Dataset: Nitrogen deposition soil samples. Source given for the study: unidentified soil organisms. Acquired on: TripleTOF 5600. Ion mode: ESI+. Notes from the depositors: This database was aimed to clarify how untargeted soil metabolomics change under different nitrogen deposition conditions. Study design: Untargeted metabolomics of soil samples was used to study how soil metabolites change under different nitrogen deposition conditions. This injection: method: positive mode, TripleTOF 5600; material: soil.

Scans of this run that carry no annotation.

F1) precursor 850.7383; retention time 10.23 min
83.0859 <5>, 121.0662 <5>, 123.1169 <5>, 135.0817 <4>, 191.1865 <6>, 207.0318 <6>, 263.2784 <5>, 372.0945 <8>, 397.3447 <100>, 397.3682 <21>, 409.3422 <90>, 423.3760 <4>, 442.4044 <11>, 454.3732 <9>, 454.3991 <18>, 573.5048 <8>, 609.4852 <10>, 797.5563 <9>, 797.6201 <9>, 815.5672 <12>, 815.6031 <9>, 815.6545 <39>

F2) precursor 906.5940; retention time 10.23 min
125.0969 <2>, 149.0600 <2>, 195.1381 <4>, 293.2128 <2>, 399.2497 <3>, 401.2699 <2>, 429.3022 <3>, 431.2785 <6>, 481.3190 <9>, 499.3440 <2>, 605.4174 <9>, 623.4292 <46>, 647.3976 <2>, 655.4537 <7>, 673.4699 <12>, 705.4874 <2>, 771.4875 <5>, 789.4910 <68>, 821.5170 <12>, 839.5287 <19>, 871.5515 <6>, 906.5923 <100>

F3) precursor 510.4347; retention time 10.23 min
83.0881 <55>, 102.1278 <33>, 105.0700 <55>, 107.0484 <90>, 121.0640 <86>, 133.0646 <73>, 135.0759 <14>, 145.0638 <62>, 159.0824 <38>, 163.0735 <73>, 181.0887 <32>, 181.1165 <40>, 189.0944 <37>, 191.0878 <25>, 325.1339 <43>, 352.3517 <68>, 409.3442 <73>, 475.2126 <13>, 475.4557 <79>, 492.4203 <13>, 492.4406 <100>, 492.5033 <53>

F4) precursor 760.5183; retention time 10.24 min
80.0486 <6>, 119.0855 <7>, 384.3248 <52>, 397.3626 <6>, 401.3539 <38>, 413.3227 <3>, 525.4184 <3>, 547.4050 <7>, 580.5243 <8>, 665.5562 <3>, 665.5990 <100>, 665.6459 <3>, 681.4634 <15>, 683.5861 <5>, 683.6124 <26>, 701.6179 <66>, 707.5773 <5>, 725.5742 <9>, 742.6034 <4>, 743.5775 <11>, 743.6487 <3>, 760.5201 <10>

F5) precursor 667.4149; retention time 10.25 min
159.1172 <2>, 213.1630 <2>, 383.3891 <3>, 384.3266 <7>, 384.4126 <3>, 385.4081 <5>, 386.3456 <10>, 401.3462 <3>, 402.3613 <7>, 407.3617 <3>, 423.3551 <3>, 452.3633 <3>, 599.4249 <100>, 614.5416 <2>, 621.4120 <19>, 621.4390 <5>, 631.5911 <4>, 631.6443 <2>, 632.5214 <4>, 648.6255 <2>, 649.4999 <6>, 649.6458 <29>

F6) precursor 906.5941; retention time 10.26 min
149.0608 <2>, 195.1392 <4>, 399.2623 <2>, 401.2771 <2>, 429.3041 <2>, 431.2719 <3>, 479.3413 <2>, 481.3003 <2>, 481.3224 <6>, 605.4153 <6>, 623.4296 <36>, 655.4498 <5>, 665.4072 <2>, 673.4691 <11>, 705.4943 <3>, 771.4771 <5>, 771.5142 <2>, 789.4941 <66>, 821.5216 <12>, 839.5242 <19>, 871.5546 <5>, 906.5895 <100>

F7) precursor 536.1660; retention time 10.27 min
73.0486 <6>, 91.0549 <2>, 109.1029 <2>, 131.0443 <2>, 147.0656 <25>, 149.0415 <6>, 207.0303 <11>, 221.0840 <7>, 223.0562 <2>, 265.0231 <7>, 281.0259 <3>, 281.0504 <100>, 299.0597 <15>, 326.9674 <25>, 341.0211 <14>, 415.0403 <20>, 501.4590 <4>, 503.0980 <24>, 518.4774 <5>, 519.1387 <10>, 519.1579 <4>, 536.1644 <23>

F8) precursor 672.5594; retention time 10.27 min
105.0698 <8>, 165.0914 <34>, 181.1200 <9>, 282.2745 <8>, 300.2843 <5>, 372.3217 <13>, 373.3288 <21>, 384.3177 <8>, 385.3274 <9>, 389.3415 <7>, 396.3473 <6>, 401.3554 <11>, 402.3567 <7>, 427.3563 <6>, 429.3771 <13>, 609.4703 <16>, 609.4934 <28>, 636.5933 <27>, 636.6168 <10>, 637.4827 <8>, 654.5993 <100>, 672.5554 <6>

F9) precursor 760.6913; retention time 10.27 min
80.0492 <2>, 105.0719 <1>, 119.0853 <2>, 131.0911 <1>, 244.1715 <1>, 355.3015 <4>, 367.3057 <3>, 384.3268 <46>, 395.3683 <2>, 401.3535 <33>, 498.3697 <1>, 665.5385 <1>, 665.5987 <100>, 681.4495 <3>, 681.4861 <7>, 683.6025 <26>, 701.5582 <2>, 701.6153 <60>, 707.5793 <1>, 725.5515 <1>, 725.5886 <2>, 742.5663 <2>

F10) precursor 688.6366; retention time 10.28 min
105.0723 <8>, 355.3094 <3>, 370.3031 <5>, 372.3288 <32>, 384.3227 <19>, 386.3399 <3>, 387.3296 <4>, 389.3495 <12>, 401.3470 <18>, 404.3638 <4>, 508.4788 <9>, 526.4854 <12>, 611.5095 <4>, 634.5827 <3>, 635.5300 <3>, 652.5811 <8>, 653.5953 <100>, 670.5117 <8>, 670.5533 <5>, 670.6055 <13>, 671.6083 <26>, 688.6330 <34>

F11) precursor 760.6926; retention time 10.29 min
117.0704 <1>, 119.0843 <2>, 236.1510 <2>, 355.2968 <3>, 384.3246 <32>, 401.3532 <27>, 498.3796 <5>, 625.4756 <1>, 665.5971 <100>, 666.5908 <2>, 666.6257 <1>, 679.4846 <1>, 683.5950 <9>, 683.6164 <6>, 701.6211 <46>, 725.5364 <2>, 725.5763 <2>, 739.5494 <4>, 739.5740 <1>, 739.6061 <5>, 760.7030 <3>

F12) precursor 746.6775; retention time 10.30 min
105.0698 <1>, 143.0876 <1>, 355.2954 <4>, 367.3008 <3>, 381.3530 <1>, 383.1097 <1>, 384.3288 <35>, 401.3524 <35>, 665.5992 <100>, 666.5925 <4>, 683.6066 <21>, 693.6246 <2>, 693.6546 <1>, 701.6194 <55>, 711.6046 <2>, 711.6396 <1>, 728.5601 <4>, 729.6390 <1>, 729.6777 <1>, 746.6749 <4>

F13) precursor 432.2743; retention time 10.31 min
46.0713 <7>, 60.0844 <65>, 71.0897 <6>, 102.0915 <4>, 105.0757 <4>, 119.0898 <26>, 123.1162 <4>, 133.0636 <12>, 135.0859 <8>, 177.1205 <18>, 281.1392 <12>, 397.3521 <14>, 397.3666 <100>

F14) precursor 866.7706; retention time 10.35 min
121.0648 <7>, 149.0911 <1>, 161.0993 <1>, 165.1627 <1>, 179.1806 <1>, 201.1243 <2>, 257.1907 <2>, 285.2108 <1>, 289.2831 <4>, 313.2563 <3>, 411.3602 <100>, 433.3407 <26>, 456.4221 <16>, 771.6108 <2>, 834.5278 <2>, 843.6208 <1>

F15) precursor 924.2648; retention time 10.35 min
73.0485 <3>, 221.0843 <5>, 223.0629 <6>, 266.9995 <13>, 281.0513 <25>, 297.0822 <11>, 341.0164 <26>, 355.0698 <100>, 371.1020 <84>, 415.0317 <4>, 429.0866 <71>, 445.1210 <51>, 463.1465 <3>, 503.1103 <7>, 519.1475 <6>, 577.1185 <6>, 593.1660 <4>, 651.1356 <3>, 873.2081 <6>, 880.6804 <3>, 889.2311 <32>, 924.2680 <88>

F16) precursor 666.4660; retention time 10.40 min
100.1147 <5>, 121.0651 <5>, 365.3568 <7>, 381.3841 <13>, 382.3833 <7>, 383.1445 <5>, 383.3823 <5>, 383.4034 <10>, 384.3345 <5>, 384.4052 <12>, 385.3313 <10>, 402.3524 <7>, 411.3530 <6>, 411.3716 <8>, 495.2623 <21>, 551.3271 <23>, 607.3818 <25>, 630.4603 <8>, 634.5615 <6>, 648.5892 <8>, 648.6499 <100>, 666.4595 <53>

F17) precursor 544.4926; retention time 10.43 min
81.0731 <5>, 123.1147 <5>, 225.2155 <5>, 225.2276 <8>, 244.2299 <8>, 252.2743 <15>, 264.2701 <26>, 265.2509 <22>, 282.2782 <60>, 286.2398 <6>, 300.2890 <14>, 316.2513 <6>, 317.2631 <13>, 317.3058 <5>, 472.4521 <6>, 508.4688 <19>, 508.4921 <26>, 509.4911 <6>, 526.4679 <65>, 526.4868 <100>, 527.5060 <32>, 544.4857 <82>

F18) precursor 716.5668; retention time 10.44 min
211.1488 <5>, 262.2554 <5>, 355.2989 <8>, 375.3474 <6>, 384.3217 <13>, 384.3327 <12>, 386.3434 <35>, 401.3438 <6>, 401.3643 <9>, 403.3637 <12>, 536.5045 <36>, 547.4736 <4>, 554.5072 <49>, 554.5349 <11>, 639.5706 <10>, 663.5920 <10>, 667.6096 <100>, 680.6125 <5>, 681.6078 <6>, 685.6251 <39>, 698.5731 <11>, 699.6118 <10>

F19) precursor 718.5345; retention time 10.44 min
105.0692 <1>, 117.0694 <1>, 131.0847 <1>, 184.0744 <2>, 355.2983 <3>, 367.2990 <3>, 384.3256 <37>, 386.3450 <2>, 401.3519 <30>, 536.5051 <1>, 665.5973 <100>, 669.6071 <2>, 683.6087 <24>, 701.6181 <48>

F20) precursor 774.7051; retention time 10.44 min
90.0889 <4>, 105.0695 <3>, 111.0861 <3>, 117.0704 <2>, 285.2084 <5>, 311.2414 <4>, 355.2845 <3>, 367.3012 <8>, 384.3176 <100>, 386.3376 <25>, 395.3700 <9>, 401.3545 <41>, 401.3869 <4>, 403.3702 <13>, 665.5990 <26>, 665.6315 <7>, 667.5867 <36>, 667.6128 <52>, 685.5704 <6>, 685.6178 <63>, 685.6696 <4>, 718.5828 <14>

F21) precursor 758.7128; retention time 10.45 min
74.0975 <37>, 83.0836 <2>, 184.0711 <2>, 265.2498 <2>, 355.3056 <9>, 384.3304 <32>, 386.3405 <59>, 399.3273 <5>, 401.3311 <4>, 401.3499 <9>, 401.3823 <2>, 403.3693 <10>, 411.3716 <6>, 587.4214 <3>, 667.5996 <42>, 667.6229 <25>, 667.6498 <4>, 667.6797 <3>, 685.6264 <37>, 723.5674 <4>, 740.6462 <2>, 758.7065 <100>

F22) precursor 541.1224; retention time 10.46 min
73.0491 <3>, 147.0668 <8>, 148.0674 <2>, 149.0634 <3>, 207.0338 <3>, 221.0860 <2>, 248.9923 <4>, 265.0229 <6>, 281.0519 <13>, 282.0544 <3>, 283.0522 <9>, 284.0508 <11>, 285.0472 <5>, 286.0495 <4>, 326.9683 <6>, 328.9724 <2>, 418.0294 <2>, 420.0284 <3>, 508.1012 <6>, 524.1242 <2>, 524.1490 <2>, 541.1228 <100>

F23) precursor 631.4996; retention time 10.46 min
250.0775 <1>, 282.1618 <1>, 306.1257 <5>, 306.1381 <1>, 324.2097 <1>, 335.2539 <2>, 336.2689 <2>, 362.1922 <15>, 418.2526 <25>, 474.3142 <59>, 530.3760 <60>, 586.4381 <100>, 586.5125 <2>, 614.4837 <3>, 631.5044 <9>

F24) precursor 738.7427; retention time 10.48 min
74.0986 <8>, 100.1136 <5>, 135.1175 <3>, 364.3535 <3>, 366.3646 <2>, 381.3826 <24>, 383.4003 <20>, 411.3666 <4>, 412.3842 <2>, 423.3615 <2>, 647.6407 <100>, 648.6357 <5>, 665.6613 <73>, 666.6407 <2>, 685.5651 <3>, 703.5362 <2>, 703.6187 <3>, 720.5527 <2>, 720.6797 <6>, 721.5426 <6>, 724.6004 <57>, 736.2445 <2>

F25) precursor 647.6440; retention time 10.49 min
73.0481 <11>, 100.1144 <6>, 147.0650 <29>, 149.0451 <6>, 207.0309 <16>, 221.0832 <10>, 248.9872 <21>, 265.0211 <40>, 266.9956 <8>, 281.0497 <88>, 283.0302 <7>, 299.0626 <6>, 324.9879 <5>, 326.9637 <45>, 364.3582 <9>, 366.3739 <9>, 381.3802 <23>, 383.3969 <34>, 532.3796 <8>, 587.4393 <8>, 588.4427 <18>, 647.6375 <100>

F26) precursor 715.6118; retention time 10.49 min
258.2418 <4>, 259.2451 <10>, 262.2552 <14>, 263.2576 <13>, 276.2735 <17>, 277.2743 <19>, 386.3404 <6>, 516.4760 <14>, 517.4828 <42>, 518.4951 <6>, 519.5098 <10>, 534.4861 <7>, 534.5038 <5>, 535.4949 <46>, 597.5810 <5>, 607.5612 <6>, 625.5593 <22>, 643.5636 <9>, 661.5552 <8>, 697.5419 <100>, 697.6179 <6>, 715.6148 <8>

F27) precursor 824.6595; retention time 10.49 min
95.0884 <4>, 96.0820 <2>, 97.1072 <9>, 137.1377 <5>, 276.2804 <22>, 277.2598 <26>, 277.2762 <7>, 289.1725 <38>, 299.2688 <4>, 501.4495 <10>, 593.4913 <5>, 611.4980 <17>, 643.5317 <11>, 708.6193 <24>, 739.6013 <24>, 789.6304 <100>, 806.6476 <25>, 807.6067 <44>, 824.6565 <64>

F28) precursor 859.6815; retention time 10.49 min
116.9672 <2>, 195.0357 <26>, 241.2152 <2>, 269.2574 <1>, 273.1873 <1>, 274.2672 <3>, 366.3725 <2>, 381.3677 <2>, 381.3917 <6>, 383.3963 <6>, 455.3376 <2>, 647.6418 <86>, 649.6193 <1>, 665.6496 <100>, 666.7039 <2>, 667.6434 <2>, 806.5754 <1>, 859.6910 <18>

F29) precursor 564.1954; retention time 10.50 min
46.0688 <47>, 85.1011 <2>, 97.1016 <7>, 318.2856 <26>, 361.3284 <17>, 529.4544 <4>, 529.4739 <17>, 546.4958 <8>, 564.1976 <100>

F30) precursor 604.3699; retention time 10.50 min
177.1281 <14>, 178.9994 <7>, 207.1019 <16>, 247.0654 <10>, 263.1655 <19>, 307.0674 <5>, 389.1489 <8>, 418.2475 <10>, 419.2541 <10>, 427.2500 <100>, 471.2237 <6>, 474.3058 <10>, 475.2423 <11>, 475.3179 <45>, 530.3661 <5>, 531.3453 <9>, 531.3820 <28>, 569.3329 <5>, 569.3574 <7>, 587.4356 <53>, 587.4614 <18>, 604.3699 <5>

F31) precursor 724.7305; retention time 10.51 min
100.1124 <4>, 364.3441 <2>, 364.3625 <4>, 366.3705 <5>, 381.3820 <18>, 383.3971 <19>, 647.6426 <100>, 647.7153 <3>, 665.6518 <67>, 666.6465 <2>, 707.5213 <2>, 710.6029 <2>, 710.6399 <1>

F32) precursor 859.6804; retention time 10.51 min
100.1122 <2>, 116.9684 <3>, 195.0376 <23>, 269.2484 <3>, 270.2569 <2>, 339.2666 <1>, 364.3616 <2>, 366.3748 <2>, 381.3721 <4>, 381.3867 <7>, 383.4000 <9>, 455.3440 <1>, 456.3359 <1>, 647.5854 <2>, 647.6442 <100>, 648.6413 <2>, 665.6043 <4>, 665.6526 <75>, 748.5361 <12>, 824.6092 <4>, 842.6311 <2>, 859.6732 <23>

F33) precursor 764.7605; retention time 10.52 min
100.1138 <3>, 147.0661 <5>, 207.0383 <3>, 248.9956 <3>, 265.0208 <7>, 281.0515 <11>, 301.2470 <2>, 326.9649 <6>, 364.3589 <2>, 366.3664 <2>, 366.3792 <2>, 381.3801 <13>, 383.4020 <12>, 566.4981 <2>, 584.4916 <2>, 584.5193 <2>, 647.6395 <100>, 648.6486 <2>, 665.6550 <77>, 693.5698 <2>, 746.5150 <2>, 746.5624 <10>

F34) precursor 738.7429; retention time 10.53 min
74.0984 <9>, 100.1138 <2>, 107.0870 <1>, 366.3680 <2>, 366.3861 <3>, 381.3845 <14>, 381.4070 <2>, 383.3982 <17>, 384.3905 <2>, 411.3614 <5>, 549.5010 <3>, 558.4836 <1>, 647.6417 <100>, 648.6590 <2>, 665.6534 <90>, 702.6459 <3>, 720.5511 <5>, 720.5756 <8>, 721.5286 <4>, 721.5399 <2>, 721.5703 <2>, 738.7467 <10>

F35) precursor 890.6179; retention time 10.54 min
190.1085 <4>, 259.2400 <5>, 276.2701 <23>, 304.2986 <6>, 368.3132 <11>, 530.4929 <39>, 532.5127 <8>, 548.5032 <32>, 564.5270 <5>, 566.5283 <5>, 582.5499 <5>, 710.5217 <5>, 710.5443 <12>, 710.5751 <13>, 809.5968 <5>, 837.6589 <7>, 855.6212 <4>, 855.6442 <10>, 872.6076 <100>, 873.6190 <4>, 873.6524 <10>, 890.6183 <26>

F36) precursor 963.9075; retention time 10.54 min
364.3466 <2>, 381.3869 <10>, 395.1960 <1>, 627.6467 <1>, 645.6351 <53>, 663.6358 <14>, 663.6801 <1>, 793.5591 <2>, 904.6874 <1>, 927.8635 <7>, 927.8898 <1>, 945.8593 <3>, 945.8942 <15>, 945.9489 <3>, 963.9081 <100>

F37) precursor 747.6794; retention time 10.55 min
355.3034 <2>, 355.3289 <2>, 356.3026 <3>, 356.3126 <1>, 384.3257 <22>, 385.3278 <20>, 387.3497 <2>, 388.3511 <3>, 401.3537 <19>, 402.3591 <18>, 665.5867 <6>, 665.6107 <2>, 666.5970 <100>, 666.6894 <2>, 670.6227 <10>, 684.6059 <22>, 684.6594 <2>, 694.6346 <2>, 701.5972 <8>, 702.6186 <42>, 730.6602 <3>, 747.6849 <4>

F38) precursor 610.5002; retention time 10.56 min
69.0715 <1>, 73.0470 <2>, 95.0846 <1>, 147.0664 <3>, 221.0919 <1>, 248.9972 <2>, 267.0046 <6>, 281.0519 <2>, 309.2931 <2>, 310.3199 <2>, 340.2860 <2>, 355.0731 <17>, 356.0812 <3>, 371.1019 <2>, 415.0336 <2>, 557.5413 <4>, 575.4301 <1>, 592.5197 <6>, 592.5602 <3>, 592.5843 <3>, 593.5034 <1>, 610.5038 <100>

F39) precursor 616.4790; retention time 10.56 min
69.0744 <5>, 89.0597 <21>, 121.1061 <7>, 133.0928 <22>, 185.1863 <6>, 395.3735 <100>, 516.4861 <19>, 599.4362 <36>

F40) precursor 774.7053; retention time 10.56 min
74.0999 <17>, 105.0706 <10>, 339.2954 <11>, 384.3271 <32>, 384.3505 <12>, 386.3237 <21>, 386.3420 <100>, 395.3703 <24>, 401.3433 <31>, 401.3691 <18>, 403.3664 <26>, 403.3866 <9>, 547.4703 <18>, 665.5969 <29>, 665.6176 <15>, 667.6160 <96>, 685.6219 <35>, 693.6411 <20>, 701.5740 <24>, 701.6208 <32>, 739.5860 <37>, 774.7132 <62>

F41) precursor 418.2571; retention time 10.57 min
45.0374 <4>, 46.0690 <46>, 83.0484 <4>, 89.0601 <21>, 101.0629 <22>, 107.0737 <11>, 111.0452 <44>, 129.0546 <38>, 135.0891 <6>, 147.0664 <17>, 173.1011 <11>, 183.0994 <21>, 191.1117 <6>, 201.1130 <100>, 255.1649 <13>, 311.1513 <51>, 329.1626 <20>, 401.2163 <89>, 401.4069 <11>, 418.2534 <11>

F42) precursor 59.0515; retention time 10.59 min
41.0410 <4>, 42.0132 <19>, 43.0208 <100>, 53.0019 <4>, 59.0534 <7>

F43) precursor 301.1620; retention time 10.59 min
100.0776 <2>, 284.2993 <10>, 301.1586 <100>

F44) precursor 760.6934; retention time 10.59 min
105.0705 <2>, 145.1037 <2>, 201.1599 <2>, 355.2947 <4>, 367.2841 <1>, 384.3291 <49>, 386.3365 <1>, 395.3648 <8>, 396.3674 <1>, 401.3536 <43>, 413.3715 <2>, 665.5463 <4>, 665.5993 <100>, 666.5950 <4>, 683.6066 <19>, 697.6152 <4>, 701.6201 <56>, 702.6296 <4>, 724.6863 <2>, 760.6837 <13>

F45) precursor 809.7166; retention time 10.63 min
83.0867 <2>, 97.0653 <3>, 109.0644 <2>, 381.3632 <1>, 399.3629 <76>, 400.3689 <1>, 411.3625 <100>, 412.3646 <2>, 723.5988 <63>, 724.5939 <2>, 724.6249 <1>, 809.7209 <3>

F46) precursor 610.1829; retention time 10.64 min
73.0475 <7>, 109.1075 <3>, 147.0649 <8>, 221.0857 <20>, 267.0019 <33>, 281.0338 <3>, 281.0493 <20>, 320.2915 <1>, 326.9786 <3>, 355.0685 <100>, 400.9813 <4>, 401.0046 <4>, 407.3724 <7>, 415.0232 <5>, 415.0374 <4>, 575.4887 <5>, 592.5230 <10>, 592.5422 <8>, 592.5686 <9>, 592.5911 <5>, 610.1755 <37>

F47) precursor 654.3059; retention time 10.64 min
95.0884 <4>, 107.0501 <4>, 133.0645 <6>, 145.0659 <7>, 147.0834 <5>, 159.0784 <4>, 161.0611 <3>, 163.0768 <9>, 171.0814 <5>, 207.1023 <4>, 339.2893 <4>, 355.2762 <3>, 365.2718 <3>, 399.3675 <11>, 600.5654 <3>, 601.5246 <3>, 609.5900 <4>, 619.5118 <2>, 619.5270 <9>, 619.5552 <6>, 636.5848 <8>, 654.3083 <100>

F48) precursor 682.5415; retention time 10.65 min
100.1132 <3>, 361.2773 <3>, 364.3589 <3>, 365.3647 <5>, 381.3839 <20>, 382.3866 <25>, 399.3646 <1>, 628.6116 <2>, 629.5121 <1>, 646.6297 <100>, 647.4907 <2>, 664.5876 <2>, 664.6404 <24>

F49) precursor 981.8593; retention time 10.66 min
100.1148 <7>, 355.0685 <5>, 364.3492 <13>, 381.3772 <19>, 382.3025 <5>, 382.3127 <5>, 382.3861 <21>, 384.3230 <12>, 399.3366 <23>, 401.3570 <17>, 646.5951 <7>, 646.6281 <32>, 646.6530 <13>, 663.5341 <8>, 663.5792 <93>, 664.6329 <12>, 665.5999 <29>, 681.5920 <10>, 683.6268 <4>, 963.8130 <5>, 963.8683 <35>, 981.8474 <100>

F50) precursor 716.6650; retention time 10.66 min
282.2740 <5>, 358.3157 <7>, 384.3222 <28>, 386.3424 <13>, 400.3579 <39>, 401.3530 <28>, 403.3585 <6>, 417.3821 <19>, 536.4648 <7>, 536.5044 <78>, 554.5165 <65>, 555.5092 <7>, 639.5816 <15>, 663.6075 <9>, 667.6069 <18>, 667.6360 <8>, 680.6193 <9>, 681.6277 <100>, 685.6158 <10>, 698.6174 <6>, 699.6308 <37>, 699.6557 <13>

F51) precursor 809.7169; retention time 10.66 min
83.0864 <2>, 97.0634 <3>, 109.0645 <2>, 282.2840 <6>, 300.2968 <5>, 381.3402 <2>, 399.3606 <92>, 400.3532 <2>, 411.3626 <100>, 411.4000 <3>, 412.3747 <3>, 531.4507 <4>, 536.4798 <2>, 536.5107 <4>, 554.5042 <8>, 554.5363 <9>, 572.5112 <2>, 724.5853 <4>, 724.6060 <6>, 734.6474 <2>, 791.6156 <5>, 809.7209 <7>

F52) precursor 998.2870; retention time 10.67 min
147.0671 <5>, 221.0856 <5>, 223.0633 <4>, 267.0007 <8>, 281.0518 <27>, 297.0840 <7>, 341.0174 <19>, 355.0693 <66>, 371.1009 <59>, 399.3563 <9>, 429.0867 <49>, 445.1195 <41>, 503.1045 <27>, 577.1187 <5>, 663.5875 <6>, 741.1680 <4>, 809.6095 <5>, 963.2163 <7>, 963.2500 <20>, 963.8466 <6>, 981.8344 <14>, 998.2763 <100>

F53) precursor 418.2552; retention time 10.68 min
46.0684 <29>, 55.0572 <18>, 73.0637 <4>, 79.0531 <1>, 83.0495 <4>, 83.0578 <3>, 85.1011 <6>, 101.0594 <21>, 109.0680 <6>, 111.0445 <36>, 115.0774 <5>, 129.0546 <33>, 129.0632 <7>, 159.1218 <6>, 183.1026 <29>, 191.1115 <6>, 201.1129 <83>, 255.1549 <12>, 257.1079 <5>, 329.1667 <32>, 400.3044 <12>, 401.2203 <100>

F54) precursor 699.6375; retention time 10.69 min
105.0706 <4>, 185.1340 <3>, 262.2486 <3>, 262.2638 <3>, 263.2645 <4>, 365.2777 <3>, 382.3113 <2>, 384.3268 <23>, 398.3525 <3>, 399.3463 <3>, 400.3584 <30>, 401.3522 <19>, 417.3872 <18>, 519.4861 <5>, 614.4999 <6>, 663.5858 <18>, 664.6320 <2>, 665.6083 <5>, 681.5251 <3>, 681.5505 <2>, 681.6239 <100>, 699.6346 <32>

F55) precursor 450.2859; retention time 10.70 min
60.0816 <2>, 91.0564 <5>, 105.0700 <11>, 107.0490 <12>, 109.0634 <6>, 111.0473 <2>, 117.0708 <2>, 117.0914 <2>, 119.0868 <6>, 121.0689 <8>, 133.0639 <100>, 135.0811 <13>, 145.0647 <9>, 147.0790 <43>, 155.0679 <3>, 163.0737 <7>, 165.0887 <13>, 173.0829 <8>, 181.0839 <52>, 223.1290 <10>, 391.2084 <9>, 433.2505 <9>

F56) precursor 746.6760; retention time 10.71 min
131.0844 <1>, 355.3011 <4>, 367.3009 <2>, 384.3275 <38>, 385.3366 <1>, 386.3395 <2>, 388.3435 <1>, 401.3529 <35>, 647.6528 <1>, 665.5970 <100>, 666.5897 <4>, 669.6165 <5>, 669.6526 <1>, 683.6061 <24>, 687.6363 <3>, 693.6302 <3>, 701.5423 <1>, 701.6186 <45>, 702.6196 <2>, 710.6213 <1>, 729.6555 <1>, 746.6722 <7>

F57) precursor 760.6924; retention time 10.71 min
105.0697 <2>, 184.0739 <4>, 272.2027 <1>, 355.2895 <1>, 384.3276 <29>, 385.3255 <1>, 395.3618 <2>, 395.3796 <2>, 395.3883 <1>, 397.3881 <2>, 401.3532 <30>, 563.6069 <1>, 665.5974 <100>, 666.5942 <4>, 679.6118 <2>, 683.5793 <6>, 683.6094 <15>, 701.6177 <54>, 742.6232 <1>, 750.5468 <49>

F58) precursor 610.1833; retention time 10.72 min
73.0485 <7>, 102.1294 <2>, 119.0494 <4>, 136.0746 <3>, 147.0636 <6>, 221.0832 <16>, 221.1095 <1>, 266.9990 <27>, 271.2463 <2>, 281.0523 <26>, 309.2995 <2>, 326.9730 <4>, 336.3344 <2>, 355.0717 <100>, 371.1022 <5>, 400.9783 <15>, 415.0362 <5>, 489.0565 <9>, 550.4565 <8>, 592.4265 <8>, 592.5708 <4>, 610.1801 <62>

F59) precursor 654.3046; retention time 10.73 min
105.0698 <7>, 107.0491 <9>, 121.0658 <4>, 133.0633 <13>, 145.0657 <7>, 147.0803 <3>, 159.0746 <3>, 163.0730 <15>, 171.0788 <3>, 247.1106 <3>, 265.1324 <3>, 265.2567 <3>, 325.1389 <7>, 335.2770 <3>, 339.2899 <4>, 341.3006 <3>, 395.2951 <5>, 586.4768 <5>, 618.5891 <9>, 619.5257 <6>, 636.4539 <4>, 654.3032 <100>

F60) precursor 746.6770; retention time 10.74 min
105.0711 <1>, 131.0888 <1>, 355.3001 <4>, 367.3005 <2>, 384.3282 <37>, 387.3530 <1>, 401.3544 <33>, 665.5247 <1>, 665.5986 <100>, 666.5829 <1>, 666.6133 <2>, 669.6221 <6>, 683.6080 <21>, 687.6254 <1>, 693.6253 <2>, 701.6201 <47>, 702.6006 <2>, 711.5661 <1>
